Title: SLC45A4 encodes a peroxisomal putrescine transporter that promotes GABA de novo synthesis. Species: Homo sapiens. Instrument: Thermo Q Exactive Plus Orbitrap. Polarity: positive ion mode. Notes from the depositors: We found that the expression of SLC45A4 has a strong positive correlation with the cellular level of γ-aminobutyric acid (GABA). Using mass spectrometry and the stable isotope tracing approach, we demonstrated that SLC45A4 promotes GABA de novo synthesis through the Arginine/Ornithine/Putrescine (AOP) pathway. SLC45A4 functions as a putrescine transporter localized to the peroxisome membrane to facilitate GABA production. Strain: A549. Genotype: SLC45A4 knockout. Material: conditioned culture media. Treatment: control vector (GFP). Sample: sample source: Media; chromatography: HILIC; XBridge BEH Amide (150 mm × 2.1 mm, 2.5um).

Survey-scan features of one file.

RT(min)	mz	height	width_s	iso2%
4.91	249.050	1.6e5	47	-
4.91	118.046	3.9e4	9	-
4.91	680.479	3.8e4	20	-
4.94	182.978	1.9e5	129	-
4.94	119.084	4.3e4	11	-
4.95	230.989	1.1e5	122	-
4.95	259.105	4.8e4	46	-
4.95	177.135	4.3e4	7	-
4.95	254.005	1.6e5	120	-
4.95	140.068	8.7e4	11	-
4.96	597.912	2.1e5	2	-
4.96	614.938	1.8e5	2	-
4.96	535.883	1.2e5	2	-
4.96	576.910	1.2e5	2	-
4.96	540.890	1.1e5	2	-
4.96	557.916	8.1e4	2	-
4.96	588.959	5.9e4	1	-
4.98	264.060	9.1e4	47	-
4.98	403.101	3.9e4	32	-
5.02	569.937	2.4e5	2	-
5.02	597.912	1.7e5	2	-
5.02	614.938	1.4e5	2	-
5.02	301.056	5.5e4	40	-
5.02	482.405	4.1e4	30	-
5.06	232.023	7.1e4	39	-
5.06	287.100	4.6e4	43	-
5.07	341.252	3.9e4	56	-
5.08	579.908	1.3e5	3	-
5.08	540.890	9.3e4	3	-
5.08	557.916	6.5e4	6	-
5.08	570.940	5.2e4	8	-
5.09	380.254	6.3e4	56	-
5.09	588.959	4.9e4	2	-
5.11	243.083	4.1e4	46	-
5.11	269.016	1.3e5	117	-
5.11	247.034	9.5e4	44	-
5.11	265.177	8.7e4	12	-
5.11	402.117	6.0e4	43	-
5.14	289.293	4.1e4	25	-
5.14	597.912	2.1e5	3	-
